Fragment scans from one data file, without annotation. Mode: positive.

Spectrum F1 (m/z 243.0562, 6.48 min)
strong (>30%): 182.9793 180.9845 84.9602 79.0218
medium (5-30%): 198.9957 162.9739 102.9704 92.0300

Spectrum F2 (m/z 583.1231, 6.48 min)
strong (>30%): 583.1236
medium (5-30%): 92.0275

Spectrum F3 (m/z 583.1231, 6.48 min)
strong (>30%): 583.1199

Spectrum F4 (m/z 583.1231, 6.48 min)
strong (>30%): 583.1252

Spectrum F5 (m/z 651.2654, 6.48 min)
strong (>30%): 287.0912
medium (5-30%): 583.1232 288.0944 243.0562
weak (<5%): 651.2654 584.1266 464.0217

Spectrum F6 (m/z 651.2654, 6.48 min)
strong (>30%): 412.1492 251.1027

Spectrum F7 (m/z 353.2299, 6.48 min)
strong (>30%): 353.2299 213.1483

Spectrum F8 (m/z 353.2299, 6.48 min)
strong (>30%): 353.2295
medium (5-30%): 92.0287

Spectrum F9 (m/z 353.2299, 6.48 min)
strong (>30%): 353.2292

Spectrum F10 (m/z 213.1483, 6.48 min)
strong (>30%): 213.1483 211.1327

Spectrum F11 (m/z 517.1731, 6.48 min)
strong (>30%): 517.1732

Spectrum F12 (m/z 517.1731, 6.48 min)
strong (>30%): 403.2006

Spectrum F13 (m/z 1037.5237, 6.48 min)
strong (>30%): 1037.5237 1035.5149
medium (5-30%): 1030.5457 1029.5437 1019.5552 1018.5517

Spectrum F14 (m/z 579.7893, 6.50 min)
strong (>30%): 579.7893 559.2761 443.3876 426.3802 425.3770 407.3665 325.1121
medium (5-30%): 575.4296 567.7639 567.2629 560.2794 408.3697 330.1387 295.1018

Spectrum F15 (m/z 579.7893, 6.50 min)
strong (>30%): 559.7781 559.2767 490.2527 453.0923 361.0457 279.0383 109.1012

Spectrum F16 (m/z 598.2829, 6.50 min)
strong (>30%): 598.2828 579.7893 559.2761 425.3770 407.3665
medium (5-30%): 588.7762 587.7758 587.4297 580.7922 443.3876 426.3802 408.3697 325.1121 295.1018

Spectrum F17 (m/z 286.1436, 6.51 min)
strong (>30%): 184.9764

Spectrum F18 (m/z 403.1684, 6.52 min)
strong (>30%): 403.1686

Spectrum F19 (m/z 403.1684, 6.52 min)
strong (>30%): 403.1682
medium (5-30%): 123.1043 92.0312 92.0248

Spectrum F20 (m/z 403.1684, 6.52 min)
strong (>30%): 403.1685
medium (5-30%): 92.0296

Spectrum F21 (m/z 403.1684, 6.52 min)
strong (>30%): 403.1678
medium (5-30%): 202.0863 92.0265

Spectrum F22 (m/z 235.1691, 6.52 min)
strong (>30%): 149.9638

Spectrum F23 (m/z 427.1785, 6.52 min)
strong (>30%): 245.1165 227.1055 199.1112 173.0953 92.0268 57.0705

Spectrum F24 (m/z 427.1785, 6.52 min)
strong (>30%): 349.1678 331.1580 227.1066 199.1121 92.0253

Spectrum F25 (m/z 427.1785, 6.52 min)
strong (>30%): 227.1071 199.1106 92.0273

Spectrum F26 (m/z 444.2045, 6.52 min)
strong (>30%): 444.2045
medium (5-30%): 311.0799

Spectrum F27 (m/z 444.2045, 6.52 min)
strong (>30%): 325.1089 245.1162 227.1060 199.1113 57.0704
medium (5-30%): 307.0987 92.0275

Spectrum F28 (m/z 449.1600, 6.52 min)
strong (>30%): 449.1600 444.2045
medium (5-30%): 445.2083 311.0799
weak (<5%): 447.2045 325.1098

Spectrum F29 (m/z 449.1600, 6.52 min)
strong (>30%): 449.1596
medium (5-30%): 347.0925

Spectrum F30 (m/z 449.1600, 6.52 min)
strong (>30%): 449.1597
medium (5-30%): 347.0912

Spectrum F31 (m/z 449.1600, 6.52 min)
strong (>30%): 449.1597
medium (5-30%): 347.0925
weak (<5%): 432.2375 98.0602

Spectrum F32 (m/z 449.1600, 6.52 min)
strong (>30%): 449.1601
medium (5-30%): 347.0929

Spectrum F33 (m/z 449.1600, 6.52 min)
strong (>30%): 449.1591
medium (5-30%): 347.0926

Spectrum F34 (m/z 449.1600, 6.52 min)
strong (>30%): 449.1616
medium (5-30%): 92.0262

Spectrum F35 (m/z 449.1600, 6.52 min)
strong (>30%): 449.1584

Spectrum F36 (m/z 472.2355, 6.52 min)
strong (>30%): 472.2356

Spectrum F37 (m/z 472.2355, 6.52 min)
strong (>30%): 472.2390 92.0290

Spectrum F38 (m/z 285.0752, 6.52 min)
strong (>30%): 285.0748
medium (5-30%): 79.0214

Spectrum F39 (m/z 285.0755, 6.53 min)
strong (>30%): 285.0745

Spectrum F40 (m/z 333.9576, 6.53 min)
strong (>30%): 250.9387

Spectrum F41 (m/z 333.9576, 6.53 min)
strong (>30%): 250.9377

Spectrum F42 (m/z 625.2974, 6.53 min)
strong (>30%): 625.2974
medium (5-30%): 589.1975 498.0661 427.1442
weak (<5%): 607.2083 590.2012 499.0698 428.1481

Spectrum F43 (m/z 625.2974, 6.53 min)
strong (>30%): 625.2983 381.0685 363.0591

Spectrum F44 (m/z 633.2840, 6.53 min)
strong (>30%): 625.2974
medium (5-30%): 633.2841 626.2996 589.1975 498.0661 427.1442
weak (<5%): 627.2990 590.2012 499.0698 428.1481

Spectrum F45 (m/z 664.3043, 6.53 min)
strong (>30%): 625.7963 625.2971 423.0808 381.0688 363.0588 92.0284
medium (5-30%): 249.0293 242.0544

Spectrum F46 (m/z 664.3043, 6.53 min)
strong (>30%): 625.7992 625.2986 585.1307 423.0809 381.0678 363.0592 249.0280 92.0261

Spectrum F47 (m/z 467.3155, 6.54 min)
strong (>30%): 467.3159 455.2021 368.6647

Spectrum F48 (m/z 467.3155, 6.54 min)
strong (>30%): 92.0303 92.0241

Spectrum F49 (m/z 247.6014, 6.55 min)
strong (>30%): 187.0013
medium (5-30%): 199.1118 186.0437 182.9799 181.0378 168.9908 163.0273 159.0064 145.0168 84.9600
weak (<5%): 245.1165 188.0041 187.9597

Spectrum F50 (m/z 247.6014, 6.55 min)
strong (>30%): 187.0014
medium (5-30%): 188.0033 186.9278 186.0435 182.9795 168.9912 163.0278 159.0063 84.9599

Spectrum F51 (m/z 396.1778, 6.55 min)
strong (>30%): 355.1510
weak (<5%): 396.1779

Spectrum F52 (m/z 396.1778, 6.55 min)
strong (>30%): 355.1510

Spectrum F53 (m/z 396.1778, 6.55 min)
strong (>30%): 355.1508
medium (5-30%): 92.0288

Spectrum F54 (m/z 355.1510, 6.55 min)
strong (>30%): 355.1510
weak (<5%): 308.9001

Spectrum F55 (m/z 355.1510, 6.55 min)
strong (>30%): 355.1509
weak (<5%): 92.0292

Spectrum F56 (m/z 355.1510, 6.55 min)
strong (>30%): 355.1506

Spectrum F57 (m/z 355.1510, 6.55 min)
strong (>30%): 355.1517 92.0278

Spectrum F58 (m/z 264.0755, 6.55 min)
strong (>30%): 223.0305 180.9842 163.0277 101.0031 84.9599 79.0216

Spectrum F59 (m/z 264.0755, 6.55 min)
strong (>30%): 223.0318 180.9837 101.0032 79.0215
medium (5-30%): 163.0276 92.0304 84.9600

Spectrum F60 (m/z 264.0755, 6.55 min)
strong (>30%): 223.0309 180.9841 163.0276 101.0031 79.0216

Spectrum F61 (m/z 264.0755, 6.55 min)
strong (>30%): 180.9841 84.9600 79.0216 62.0191

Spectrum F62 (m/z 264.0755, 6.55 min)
strong (>30%): 180.9835 101.0032 92.0305 92.0247 84.9597 79.0213

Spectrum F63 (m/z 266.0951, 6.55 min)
strong (>30%): 266.0951 264.0755 245.1169
medium (5-30%): 246.1202 235.0745
weak (<5%): 236.0752 199.1116

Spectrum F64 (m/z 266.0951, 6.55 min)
strong (>30%): 224.9453 223.0305 163.0273 79.0214 62.0189
medium (5-30%): 245.1167 241.0409 199.1115 199.0524 190.0479 181.0383 165.0065 145.0168 63.0222

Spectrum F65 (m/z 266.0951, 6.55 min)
strong (>30%): 224.9453 223.0307 163.0276 79.0216 62.0191
medium (5-30%): 243.0786 181.0382 165.0078

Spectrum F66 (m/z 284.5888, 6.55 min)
strong (>30%): 266.0951 264.0754 245.1169
medium (5-30%): 274.0812 272.0615 268.1147 267.0956 265.0731 246.1202 246.0835 236.0935 235.0745 227.0878
weak (<5%): 262.0175

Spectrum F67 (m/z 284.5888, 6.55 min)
strong (>30%): 264.0749 223.0304 163.0272 79.0214
medium (5-30%): 241.0406 220.0481 205.0196 199.0522 190.0471 182.9791 181.0383 180.9836 152.9885 84.9598

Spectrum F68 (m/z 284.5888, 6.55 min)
strong (>30%): 264.0760 223.0312 220.0498 199.0528 190.0471 182.9795 180.9846 84.9602 79.0216
medium (5-30%): 273.0815 241.0412 164.9688 162.9735

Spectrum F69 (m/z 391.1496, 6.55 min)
strong (>30%): 355.1510 266.0951 264.0754 245.1169
medium (5-30%): 391.1496 378.2271 372.6561 371.1254 356.1544 350.1959 303.0825 246.1202 236.0935 235.0745

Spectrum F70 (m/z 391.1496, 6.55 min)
strong (>30%): 391.1515 389.1245 361.1493 149.0228

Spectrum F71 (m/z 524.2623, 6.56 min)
strong (>30%): 524.2615

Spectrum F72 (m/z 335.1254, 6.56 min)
strong (>30%): 335.1251
weak (<5%): 195.1012

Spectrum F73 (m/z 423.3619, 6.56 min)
strong (>30%): 423.3622
medium (5-30%): 405.3516

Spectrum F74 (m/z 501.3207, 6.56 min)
strong (>30%): 501.3209 467.3159
medium (5-30%): 468.3188

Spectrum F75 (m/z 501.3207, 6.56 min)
strong (>30%): 409.3123 92.0269

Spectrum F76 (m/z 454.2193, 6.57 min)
strong (>30%): 454.2193

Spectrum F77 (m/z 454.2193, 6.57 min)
strong (>30%): 454.2186
medium (5-30%): 352.1503

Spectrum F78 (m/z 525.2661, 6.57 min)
strong (>30%): 525.2679 524.2625

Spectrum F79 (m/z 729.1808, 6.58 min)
strong (>30%): 729.1810

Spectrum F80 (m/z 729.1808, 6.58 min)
strong (>30%): 567.1253 92.0287

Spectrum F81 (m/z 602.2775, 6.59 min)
strong (>30%): 602.2775
medium (5-30%): 598.2839 393.1026 231.0500
weak (<5%): 600.7538 599.2881 575.4310 394.1066 335.0951 249.0605

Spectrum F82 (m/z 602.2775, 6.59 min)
strong (>30%): 449.0571 423.0797 381.0688 363.0573 109.1007 92.0299

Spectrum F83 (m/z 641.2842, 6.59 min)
strong (>30%): 449.0592 423.0822 405.0708 381.0686 363.0610 279.0386 261.0292 237.0284 219.0182 201.0073 109.1015 98.9757 95.0859 92.0302

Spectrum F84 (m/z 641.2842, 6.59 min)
strong (>30%): 449.0591 381.0704 279.0392 237.0284 219.0177 92.0262

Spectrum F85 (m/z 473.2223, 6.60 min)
strong (>30%): 473.2223 467.2166 466.2168 423.3258 309.1180
medium (5-30%): 468.2154 426.3444 425.3416 424.3287 310.1216

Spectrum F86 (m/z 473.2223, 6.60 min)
strong (>30%): 434.2162 339.0420 287.2005 279.0390 241.1951 95.0855

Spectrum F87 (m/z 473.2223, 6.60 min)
strong (>30%): 434.2158 339.0418 279.0385

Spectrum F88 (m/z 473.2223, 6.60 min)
strong (>30%): 434.7164 434.2155 279.0387

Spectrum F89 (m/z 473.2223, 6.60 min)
strong (>30%): 279.0375

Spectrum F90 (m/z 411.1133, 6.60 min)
strong (>30%): 411.1133

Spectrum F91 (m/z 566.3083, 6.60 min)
strong (>30%): 566.3078
